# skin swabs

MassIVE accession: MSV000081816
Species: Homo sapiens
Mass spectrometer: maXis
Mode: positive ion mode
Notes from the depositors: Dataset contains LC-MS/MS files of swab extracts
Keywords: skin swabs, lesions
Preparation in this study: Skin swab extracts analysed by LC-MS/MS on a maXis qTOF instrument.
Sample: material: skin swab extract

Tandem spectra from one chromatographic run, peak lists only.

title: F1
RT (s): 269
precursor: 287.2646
287.2669 ... 86%
271.2452 ... 3%
270.2419 ... 14%
227.2182 ... 11%
226.2148 ... 100%
END

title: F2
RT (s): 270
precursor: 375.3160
375.3168 ... 64%
373.3299 ... 5%
373.2203 ... 6%
356.1920 ... 6%
338.6839 ... 4%
335.2450 ... 5%
320.1919 ... 8%
318.2124 ... 9%
315.1921 ... 10%
303.2261 ... 8%
283.1385 ... 9%
273.0996 ... 9%
271.2420 ... 46%
270.2435 ... 100%
268.2216 ... 7%
238.0999 ... 10%
226.2119 ... 7%
209.1216 ... 10%
161.0269 ... 7%
117.0864 ... 8%
END

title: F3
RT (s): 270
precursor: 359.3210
359.3220 ... 43%
264.1734 ... 24%
262.2239 ... 9%
241.0335 ... 4%
240.2317 ... 100%
227.1395 ... 19%
226.2142 ... 25%
191.8995 ... 12%
107.0830 ... 13%
END

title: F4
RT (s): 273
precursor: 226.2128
226.2140 ... 100%
207.1362 ... 5%
204.9627 ... 5%
100.1094 ... 5%
END

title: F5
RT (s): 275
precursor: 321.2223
319.1861 ... 5%
317.9704 ... 10%
304.2206 ... 6%
303.1559 ... 5%
290.1726 ... 6%
287.1907 ... 9%
285.1755 ... 5%
267.2056 ... 5%
256.1753 ... 5%
244.0805 ... 4%
239.1709 ... 5%
229.1595 ... 8%
228.2335 ... 6%
225.1569 ... 5%
215.1748 ... 7%
191.1438 ... 5%
163.0580 ... 28%
146.0529 ... 17%
145.0491 ... 100%
128.0404 ... 7%
127.0384 ... 72%
110.0314 ... 7%
109.0262 ... 16%
107.0713 ... 5%
102.0882 ... 8%
87.0438 ... 7%
85.0282 ... 58%
83.0167 ... 7%
END

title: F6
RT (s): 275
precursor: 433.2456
431.2431 ... 9%
413.2689 ... 6%
397.2875 ... 9%
395.2916 ... 5%
390.0005 ... 4%
385.1961 ... 5%
378.1411 ... 8%
374.0280 ... 5%
321.2281 ... 6%
311.2093 ... 8%
299.1977 ... 6%
285.2189 ... 7%
285.0206 ... 4%
253.1608 ... 4%
245.1221 ... 4%
243.1700 ... 6%
242.1781 ... 5%
239.0200 ... 4%
229.1246 ... 33%
228.1196 ... 100%
227.1466 ... 7%
227.1165 ... 6%
219.0897 ... 6%
205.1027 ... 7%
161.1253 ... 6%
158.9936 ... 6%
111.0780 ... 4%
87.0452 ... 6%
END

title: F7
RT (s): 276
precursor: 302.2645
300.3282 ... 42%
285.2579 ... 14%
285.1527 ... 16%
284.2564 ... 37%
284.2280 ... 16%
277.2016 ... 14%
273.1326 ... 13%
267.2579 ... 41%
266.2466 ... 100%
264.2329 ... 50%
255.1738 ... 12%
248.2329 ... 23%
246.2139 ... 20%
237.0387 ... 16%
236.2365 ... 16%
226.2174 ... 28%
223.2012 ... 17%
221.1267 ... 17%
205.1276 ... 14%
200.1989 ... 19%
179.1094 ... 14%
156.1771 ... 25%
147.1179 ... 16%
123.1169 ... 15%
111.0827 ... 16%
110.0567 ... 15%
97.9647 ... 16%
93.0548 ... 26%
END

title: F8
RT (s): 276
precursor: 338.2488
336.1872 ... 15%
335.2197 ... 12%
322.2196 ... 15%
321.2384 ... 16%
319.1866 ... 36%
319.1563 ... 14%
318.1964 ... 14%
301.1736 ... 14%
294.2742 ... 13%
291.1901 ... 16%
289.2106 ... 16%
286.1655 ... 13%
273.2179 ... 16%
272.2143 ... 22%
257.2203 ... 12%
245.2162 ... 10%
244.1390 ... 13%
180.0906 ... 38%
174.1315 ... 12%
169.0931 ... 16%
164.0587 ... 19%
163.0605 ... 69%
159.1141 ... 10%
145.0508 ... 100%
139.0743 ... 20%
127.0764 ... 25%
97.0308 ... 22%
85.0288 ... 33%
END

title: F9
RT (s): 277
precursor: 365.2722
365.2763 ... 100%
363.3083 ... 1%
363.2065 ... 1%
355.6806 ... 1%
349.1314 ... 1%
332.2431 ... 1%
330.2348 ... 1%
321.2688 ... 1%
319.1944 ... 1%
317.7195 ... 1%
308.2780 ... 2%
307.2736 ... 16%
303.2331 ... 2%
303.1965 ... 1%
263.2169 ... 1%
263.1158 ... 1%
262.2081 ... 5%
241.2366 ... 1%
240.2306 ... 9%
233.1445 ... 1%
210.8445 ... 1%
192.1331 ... 1%
183.1111 ... 1%
181.0499 ... 1%
171.1264 ... 1%
167.1087 ... 1%
136.0628 ... 1%
126.0525 ... 4%
END

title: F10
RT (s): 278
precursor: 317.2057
301.2143 ... 26%
299.2073 ... 39%
291.2265 ... 18%
275.1832 ... 25%
271.1993 ... 100%
269.1919 ... 35%
259.1682 ... 20%
249.1512 ... 30%
245.2239 ... 14%
243.2232 ... 27%
243.1428 ... 24%
231.1385 ... 16%
231.0249 ... 29%
229.1564 ... 64%
228.1911 ... 25%
221.1161 ... 24%
215.1360 ... 18%
214.1293 ... 18%
211.1481 ... 22%
203.1359 ... 27%
177.1253 ... 30%
171.1129 ... 24%
166.1335 ... 25%
163.0159 ... 23%
159.1118 ... 24%
136.0811 ... 35%
119.0807 ... 27%
95.0846 ... 26%
END

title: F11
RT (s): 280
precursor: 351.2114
349.1948 ... 17%
334.2182 ... 33%
333.2054 ... 100%
332.1919 ... 12%
305.2100 ... 59%
293.9422 ... 15%
290.2229 ... 11%
289.2085 ... 38%
288.2140 ... 20%
287.1993 ... 79%
271.2039 ... 21%
253.2061 ... 14%
243.2106 ... 33%
241.1941 ... 24%
225.9783 ... 12%
215.1629 ... 14%
213.1243 ... 18%
201.1651 ... 15%
199.1837 ... 14%
197.1305 ... 12%
195.1073 ... 13%
191.1187 ... 20%
183.1061 ... 14%
173.1258 ... 13%
167.1044 ... 57%
107.0866 ... 16%
95.0905 ... 19%
85.0284 ... 14%
END

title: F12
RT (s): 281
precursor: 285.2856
267.1946 ... 3%
242.2231 ... 3%
241.2362 ... 14%
240.2306 ... 100%
103.1187 ... 2%
END

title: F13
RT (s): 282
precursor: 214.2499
214.2508 ... 100%
172.9588 ... 16%
131.9275 ... 23%
125.9832 ... 6%
END

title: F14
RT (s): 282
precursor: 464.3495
461.7168 ... 25%
454.1884 ... 27%
437.2452 ... 25%
428.1876 ... 36%
427.1559 ... 27%
423.1290 ... 41%
395.2630 ... 32%
374.3239 ... 38%
348.1772 ... 34%
336.1132 ... 29%
322.2060 ... 30%
298.1985 ... 34%
270.2395 ... 56%
250.1688 ... 55%
245.0735 ... 30%
240.1269 ... 39%
238.2075 ... 36%
232.1601 ... 28%
207.0725 ... 38%
196.0999 ... 47%
190.1094 ... 24%
168.1118 ... 39%
165.0510 ... 28%
146.0961 ... 30%
133.0853 ... 100%
124.0792 ... 27%
118.0800 ... 37%
89.0600 ... 43%
END

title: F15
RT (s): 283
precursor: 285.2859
285.2871 ... 70%
268.0362 ... 3%
267.2701 ... 6%
258.1977 ... 5%
242.8403 ... 3%
242.2423 ... 4%
241.2328 ... 13%
241.0855 ... 4%
240.2302 ... 100%
239.1596 ... 3%
238.8275 ... 4%
228.1146 ... 3%
225.8896 ... 5%
223.1662 ... 7%
213.8543 ... 4%
207.0243 ... 6%
183.1738 ... 11%
169.1007 ... 3%
147.1161 ... 4%
133.0432 ... 3%
123.1133 ... 3%
117.0533 ... 5%
END

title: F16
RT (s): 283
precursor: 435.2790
435.2851 ... 100%
418.2702 ... 4%
417.2830 ... 3%
411.0776 ... 3%
397.2041 ... 2%
392.3058 ... 4%
389.2003 ... 3%
383.4182 ... 3%
380.1161 ... 2%
379.1537 ... 4%
378.3029 ... 4%
320.2280 ... 3%
320.1896 ... 4%
259.1937 ... 3%
229.1244 ... 4%
228.1199 ... 18%
217.9350 ... 4%
212.2337 ... 4%
205.1203 ... 3%
189.1089 ... 3%
188.1059 ... 3%
183.1158 ... 3%
177.1134 ... 6%
147.1106 ... 3%
139.0489 ... 22%
133.0991 ... 4%
121.1025 ... 2%
101.0585 ... 3%
END

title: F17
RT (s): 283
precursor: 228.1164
228.1188 ... 100%
214.0366 ... 6%
204.9722 ... 2%
142.0782 ... 5%
109.0990 ... 6%
93.0018 ... 6%
END

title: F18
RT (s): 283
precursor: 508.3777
508.3813 ... 100%
506.3586 ... 6%
492.3563 ... 11%
487.2812 ... 6%
449.2745 ... 5%
430.1379 ... 6%
380.2334 ... 7%
306.1019 ... 6%
294.1961 ... 5%
287.1750 ... 6%
285.1079 ... 7%
283.1780 ... 8%
270.2440 ... 7%
268.2301 ... 8%
258.1645 ... 8%
228.1207 ... 8%
226.2133 ... 11%
206.0565 ... 8%
201.1654 ... 6%
177.1069 ... 7%
175.0399 ... 6%
163.0614 ... 17%
145.0579 ... 7%
140.0662 ... 6%
133.0834 ... 12%
102.0669 ... 7%
93.0731 ... 6%
89.0574 ... 7%
END

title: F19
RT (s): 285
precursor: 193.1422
123.0947 ... 22%
110.1044 ... 14%
84.0786 ... 31%
83.0729 ... 100%
82.0646 ... 21%
END

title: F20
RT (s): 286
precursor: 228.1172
228.1186 ... 100%
211.1199 ... 11%
186.9590 ... 12%
131.0831 ... 5%
125.1349 ... 9%
END

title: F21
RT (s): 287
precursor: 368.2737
352.2061 ... 25%
351.2642 ... 18%
351.2117 ... 53%
351.0993 ... 23%
349.1964 ... 19%
334.1611 ... 18%
333.2143 ... 27%
331.1977 ... 43%
324.2236 ... 14%
323.2196 ... 47%
321.2079 ... 89%
318.3257 ... 16%
313.1757 ... 18%
303.1887 ... 47%
289.2134 ... 23%
271.2016 ... 24%
259.2157 ... 20%
217.1181 ... 17%
211.0372 ... 26%
201.1638 ... 16%
167.1080 ... 100%
163.1092 ... 25%
149.0983 ... 24%
145.1034 ... 24%
142.9292 ... 24%
135.1125 ... 21%
131.0838 ... 18%
121.1030 ... 31%
END

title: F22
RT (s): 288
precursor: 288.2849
288.2869 ... 100%
286.2369 ... 3%
271.2046 ... 11%
269.2100 ... 7%
266.1178 ... 11%
243.2165 ... 7%
226.2091 ... 11%
214.2521 ... 6%
212.2331 ... 9%
207.2069 ... 10%
147.1154 ... 7%
135.1349 ... 10%
135.1160 ... 14%
106.0747 ... 8%
END

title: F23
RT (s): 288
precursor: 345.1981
345.2016 ... 100%
343.3345 ... 4%
343.2859 ... 4%
343.2590 ... 6%
343.1873 ... 6%
333.9141 ... 2%
328.2289 ... 4%
325.0389 ... 6%
317.1540 ... 4%
311.2426 ... 3%
303.8293 ... 5%
261.1106 ... 3%
254.2457 ... 4%
241.2333 ... 4%
240.2309 ... 15%
240.0953 ... 2%
226.2184 ... 18%
226.1904 ... 3%
183.1696 ... 6%
171.1174 ... 4%
END

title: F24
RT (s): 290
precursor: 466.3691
466.3706 ... 100%
464.3837 ... 18%
464.3302 ... 9%
463.7898 ... 11%
463.1754 ... 10%
457.1976 ... 8%
447.1568 ... 9%
427.1498 ... 8%
406.3486 ... 9%
406.3070 ... 8%
405.2947 ... 10%
392.1953 ... 8%
390.1259 ... 8%
311.2651 ... 8%
310.2191 ... 11%
300.2913 ... 8%
295.2443 ... 8%
287.2002 ... 9%
286.2843 ... 17%
271.1998 ... 17%
237.0751 ... 9%
206.0605 ... 10%
195.1328 ... 7%
193.0570 ... 12%
187.1419 ... 10%
175.1304 ... 10%
149.0567 ... 9%
117.0484 ... 11%
END

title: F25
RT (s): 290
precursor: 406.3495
406.3463 ... 100%
404.3129 ... 11%
389.1483 ... 7%
389.1127 ... 24%
388.3513 ... 31%
381.2380 ... 17%
363.1747 ... 13%
363.0783 ... 18%
359.1141 ... 24%
349.2376 ... 19%
334.2704 ... 21%
310.3428 ... 30%
307.1919 ... 26%
305.1515 ... 18%
300.0490 ... 21%
280.2802 ... 20%
271.2453 ... 17%
256.2584 ... 46%
255.9147 ... 15%
251.0991 ... 21%
225.0631 ... 27%
212.2335 ... 25%
200.0639 ... 30%
186.0747 ... 21%
167.1027 ... 25%
107.0852 ... 11%
100.0659 ... 7%
END

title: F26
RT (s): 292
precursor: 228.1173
228.1194 ... 100%
226.2306 ... 4%
209.1576 ... 4%
187.9758 ... 4%
186.9572 ... 5%
145.0990 ... 7%
136.9348 ... 7%
109.1151 ... 4%
81.0739 ... 7%
END

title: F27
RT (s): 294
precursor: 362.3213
362.3237 ... 100%
360.1938 ... 3%
316.2336 ... 2%
297.2445 ... 2%
291.2356 ... 1%
273.2335 ... 3%
227.2178 ... 10%
227.1730 ... 1%
226.2163 ... 61%
212.2360 ... 50%
203.0632 ... 3%
198.8658 ... 2%
181.0986 ... 2%
179.1028 ... 2%
END

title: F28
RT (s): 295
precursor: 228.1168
228.1176 ... 100%
186.9561 ... 10%
155.0023 ... 2%
151.1157 ... 15%
144.9261 ... 15%
97.1095 ... 14%
END

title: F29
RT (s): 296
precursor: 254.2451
254.2479 ... 100%
230.9502 ... 5%
227.1942 ... 4%
212.0060 ... 6%
97.0951 ... 8%
END

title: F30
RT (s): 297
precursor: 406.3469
406.3504 ... 100%
391.3123 ... 2%
376.3028 ... 2%
364.1458 ... 2%
363.1677 ... 2%
361.0427 ... 2%
359.1278 ... 2%
358.2912 ... 2%
352.1688 ... 2%
334.2744 ... 2%
333.2381 ... 2%
328.3563 ... 3%
318.2199 ... 2%
298.6817 ... 2%
286.1311 ... 2%
272.9742 ... 3%
272.2449 ... 2%
270.2420 ... 2%
269.1867 ... 2%
255.2434 ... 2%
255.1921 ... 2%
254.2129 ... 5%
248.0147 ... 3%
213.2367 ... 4%
212.2354 ... 40%
177.1142 ... 3%
161.0247 ... 2%
107.0868 ... 4%
END

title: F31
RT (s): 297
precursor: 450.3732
450.3773 ... 100%
448.4060 ... 1%
448.3438 ... 1%
448.3231 ... 1%
448.2376 ... 1%
430.2592 ... 1%
413.2935 ... 2%
411.0012 ... 1%
388.3214 ... 1%
355.2337 ... 1%
349.1636 ... 1%
320.2311 ... 1%
316.1924 ... 1%
314.3055 ... 1%
311.1183 ... 1%
309.6835 ... 1%
303.2758 ... 1%
257.2646 ... 1%
256.2658 ... 2%
255.2496 ... 1%
254.2486 ... 1%
213.2364 ... 3%
212.2375 ... 32%
210.1423 ... 1%
193.0962 ... 1%
172.1087 ... 2%
158.0808 ... 2%
133.0995 ... 1%
END

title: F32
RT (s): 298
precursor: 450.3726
450.3770 ... 100%
433.2945 ... 1%
430.2660 ... 2%
417.1601 ... 1%
412.1389 ... 1%
406.3059 ... 2%
400.0897 ... 1%
395.2907 ... 1%
375.1398 ... 1%
352.9727 ... 1%
350.1805 ... 1%
308.1452 ... 2%
297.1213 ... 1%
259.1648 ... 1%
255.2174 ... 1%
254.2469 ... 1%
247.1580 ... 2%
245.1890 ... 1%
231.1719 ... 2%
219.1738 ... 2%
213.2399 ... 2%
213.1352 ... 2%
212.2327 ... 21%
177.1181 ... 1%
166.1325 ... 2%
159.1038 ... 1%
157.1519 ... 2%
157.0886 ... 2%
END

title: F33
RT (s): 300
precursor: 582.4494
582.4536 ... 100%
580.2849 ... 16%
579.3530 ... 12%
548.1776 ... 16%
541.4073 ... 14%
492.9807 ... 11%
435.1843 ... 15%
375.2488 ... 12%
375.2348 ... 12%
353.2103 ... 12%
345.1813 ... 15%
341.0598 ... 11%
313.1479 ... 15%
298.1605 ... 12%
256.2247 ... 15%
254.2116 ... 14%
238.2099 ... 15%
230.2402 ... 19%
230.1172 ... 15%
212.2372 ... 33%
209.1004 ... 18%
206.0539 ... 42%
193.0499 ... 20%
181.1221 ... 13%
175.0892 ... 20%
134.0855 ... 15%
133.0820 ... 28%
89.0595 ... 12%
END

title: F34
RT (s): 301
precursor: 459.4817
459.4863 ... 35%
457.2803 ... 2%
442.3362 ... 4%
425.9341 ... 4%
423.3223 ... 3%
415.8623 ... 3%
415.2134 ... 2%
412.3299 ... 3%
407.2385 ... 4%
397.2689 ... 4%
397.2166 ... 4%
392.9778 ... 3%
369.0324 ... 2%
339.9283 ... 4%
281.1496 ... 3%
260.1486 ... 2%
252.0867 ... 3%
252.0636 ... 2%
231.2473 ... 15%
231.2054 ... 3%
230.2460 ... 100%
212.2078 ... 3%
207.1311 ... 3%
161.0838 ... 3%
141.1169 ... 3%
135.0733 ... 3%
127.1472 ... 4%
125.0962 ... 4%
END

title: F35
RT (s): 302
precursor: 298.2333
298.2346 ... 100%
296.2869 ... 6%
283.0331 ... 4%
280.2262 ... 10%
271.1957 ... 1%
264.2600 ... 6%
262.2136 ... 9%
253.1883 ... 7%
253.1527 ... 7%
239.2398 ... 7%
222.2049 ... 9%
220.8792 ... 10%
201.1217 ... 8%
191.1046 ... 9%
186.0378 ... 6%
179.0645 ... 6%
170.9351 ... 4%
169.1790 ... 10%
168.1684 ... 7%
161.0970 ... 7%
149.1508 ... 7%
145.0981 ... 7%
109.1007 ... 18%
95.0825 ... 12%
END

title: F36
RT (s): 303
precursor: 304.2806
304.2816 ... 100%
287.1690 ... 4%
278.0901 ... 4%
273.1847 ... 4%
269.9484 ... 4%
269.1738 ... 4%
259.2029 ... 3%
257.2649 ... 5%
256.9836 ... 2%
256.2639 ... 18%
241.1986 ... 1%
233.1617 ... 2%
226.2495 ... 4%
208.9943 ... 4%
197.1141 ... 3%
185.1315 ... 4%
176.0405 ... 2%
167.0767 ... 5%
147.1185 ... 2%
119.0897 ... 5%
END

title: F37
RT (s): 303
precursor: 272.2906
272.2929 ... 100%
250.9754 ... 5%
214.2468 ... 6%
212.0331 ... 6%
161.9895 ... 9%
151.1474 ... 8%
95.0899 ... 13%
END

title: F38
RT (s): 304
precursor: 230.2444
230.2469 ... 100%
228.2679 ... 7%
227.8534 ... 2%
212.2381 ... 4%
136.8813 ... 1%
125.1291 ... 3%
85.1014 ... 1%
END

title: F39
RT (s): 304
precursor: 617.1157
599.4751 ... 60%
485.2025 ... 62%
482.7354 ... 62%
462.2321 ... 56%
451.1008 ... 57%
397.2316 ... 52%
384.2313 ... 100%
373.1960 ... 71%
371.2809 ... 75%
371.1968 ... 61%
355.1872 ... 77%
333.9728 ... 63%
323.1330 ... 83%
303.1082 ... 54%
299.2463 ... 74%
249.1254 ... 53%
239.1461 ... 51%
233.1767 ... 64%
228.1195 ... 62%
212.1311 ... 64%
199.1106 ... 50%
193.0468 ... 86%
184.9837 ... 51%
175.1350 ... 53%
171.0983 ... 70%
133.0805 ... 63%
131.1109 ... 54%
115.0737 ... 59%
END

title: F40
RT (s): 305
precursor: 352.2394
337.1943 ... 21%
336.4099 ... 15%
336.0662 ... 28%
335.2185 ... 100%
334.2042 ... 16%
328.0883 ... 19%
317.2087 ... 67%
305.2075 ... 22%
301.2501 ... 24%
301.1969 ... 21%
294.3118 ... 16%
294.2457 ... 26%
291.1944 ... 29%
270.2220 ... 18%
247.1597 ... 23%
241.1930 ... 35%
238.0036 ... 15%
235.9008 ... 20%
233.1227 ... 25%
219.1269 ... 23%
216.0152 ... 21%
213.1236 ... 53%
201.1631 ... 25%
196.0672 ... 34%
168.1060 ... 30%
165.1180 ... 27%
119.0849 ... 34%
117.0876 ... 27%
END

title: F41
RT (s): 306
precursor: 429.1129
429.1107 ... 100%
427.2019 ... 10%
412.1748 ... 9%
411.3791 ... 10%
411.3005 ... 9%
411.2525 ... 8%
403.8276 ... 11%
395.2338 ... 15%
386.0983 ... 9%
385.2678 ... 9%
385.0890 ... 83%
348.2899 ... 10%
323.1055 ... 9%
318.2173 ... 11%
312.1301 ... 10%
285.2140 ... 10%
254.2571 ... 8%
254.2278 ... 8%
239.1628 ... 10%
223.1401 ... 8%
219.0641 ... 11%
207.1368 ... 9%
205.0071 ... 10%
193.0502 ... 13%
177.1091 ... 11%
175.1424 ... 10%
167.0466 ... 9%
121.1036 ... 15%
END

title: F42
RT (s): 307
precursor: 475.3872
475.3892 ... 74%
473.5115 ... 3%
473.3036 ... 4%
430.3579 ... 2%
414.2129 ... 3%
371.9675 ... 2%
311.1873 ... 2%
297.1340 ... 3%
291.2213 ... 3%
270.1384 ... 3%
257.0720 ... 3%
241.2372 ... 9%
240.2317 ... 100%
238.1489 ... 4%
236.1701 ... 14%
233.1563 ... 2%
228.1157 ... 4%
226.1091 ... 2%
219.1510 ... 2%
190.8570 ... 4%
183.1727 ... 4%
177.1108 ... 3%
173.1330 ... 3%
163.0980 ... 3%
140.0671 ... 3%
131.0832 ... 4%
131.0531 ... 3%
113.0263 ... 3%
END

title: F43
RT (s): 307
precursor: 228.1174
228.1190 ... 100%
204.9598 ... 5%
199.1456 ... 7%
186.9600 ... 6%
155.1123 ... 6%
128.9499 ... 7%
126.0407 ... 10%
END

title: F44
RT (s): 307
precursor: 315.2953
315.2986 ... 100%
302.6770 ... 5%
298.2768 ... 10%
289.2206 ... 12%
289.0843 ... 12%
280.2299 ... 14%
273.9957 ... 17%
271.1967 ... 12%
271.1652 ... 23%
261.1435 ... 18%
254.2432 ... 98%
254.2110 ... 15%
233.1037 ... 19%
229.0490 ... 15%
219.2060 ... 12%
215.1397 ... 32%
173.1194 ... 11%
147.1178 ... 30%
END

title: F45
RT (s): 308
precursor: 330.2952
328.3616 ... 15%
313.1700 ... 15%
312.2883 ... 9%
312.2142 ... 13%
311.1488 ... 10%
310.3070 ... 13%
296.2792 ... 12%
295.2974 ... 7%
295.2650 ... 23%
295.2200 ... 26%
294.3266 ... 8%
294.2817 ... 100%
292.2587 ... 14%
287.1972 ... 8%
279.2343 ... 11%
277.2623 ... 11%
264.0045 ... 8%
255.2508 ... 19%
254.2388 ... 7%
229.1753 ... 10%
228.2269 ... 8%
228.0791 ... 12%
227.9736 ... 9%
206.0399 ... 10%
172.1118 ... 9%
161.1276 ... 9%
137.0051 ... 14%
109.0993 ... 24%
END

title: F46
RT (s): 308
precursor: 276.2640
276.2681 ... 100%
274.2577 ... 6%
233.1296 ... 6%
217.1154 ... 10%
184.2001 ... 4%
173.1272 ... 8%
91.0552 ... 16%
END

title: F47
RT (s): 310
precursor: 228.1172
228.1202 ... 100%
212.1511 ... 5%
210.2682 ... 6%
170.1044 ... 5%
163.9444 ... 7%
141.0532 ... 7%
END

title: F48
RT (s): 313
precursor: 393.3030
393.3047 ... 100%
388.3377 ... 10%
356.1884 ... 8%
355.3188 ... 7%
352.1811 ... 7%
349.1385 ... 9%
347.1878 ... 6%
346.2549 ... 6%
342.2615 ... 8%
336.3051 ... 27%
335.3023 ... 22%
330.1914 ... 10%
327.1592 ... 6%
317.1658 ... 17%
307.1313 ... 10%
299.2661 ... 9%
290.2402 ... 10%
269.2685 ... 12%
268.2663 ... 9%
260.2104 ... 13%
256.1751 ... 13%
255.2135 ... 11%
252.0292 ... 9%
201.1608 ... 12%
195.1228 ... 11%
177.1052 ... 11%
156.0815 ... 18%
136.9908 ... 14%
END

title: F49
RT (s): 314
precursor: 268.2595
253.1430 ... 60%
245.0860 ... 78%
236.0870 ... 62%
231.2037 ... 37%
227.0896 ... 85%
221.1908 ... 49%
209.0791 ... 41%
181.9655 ... 42%
175.0422 ... 69%
145.0456 ... 100%
135.0788 ... 34%
97.0973 ... 50%
END

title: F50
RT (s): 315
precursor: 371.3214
371.3270 ... 22%
269.2657 ... 10%
268.2617 ... 100%
END

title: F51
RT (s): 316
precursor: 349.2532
347.3143 ... 13%
336.0620 ... 6%
333.2100 ... 8%
310.2342 ... 5%
305.7071 ... 3%
296.0366 ... 5%
285.1815 ... 7%
274.0368 ... 7%
243.1708 ... 7%
225.0396 ... 6%
211.1364 ... 7%
210.1319 ... 7%
208.1319 ... 8%
205.1142 ... 3%
196.1447 ... 7%
172.0454 ... 8%
171.1166 ... 9%
164.1288 ... 5%
163.0598 ... 30%
147.0562 ... 11%
146.0494 ... 7%
145.0497 ... 100%
127.0397 ... 6%
115.0403 ... 6%
111.0426 ... 7%
99.0329 ... 8%
97.0285 ... 35%
85.0272 ... 89%
END
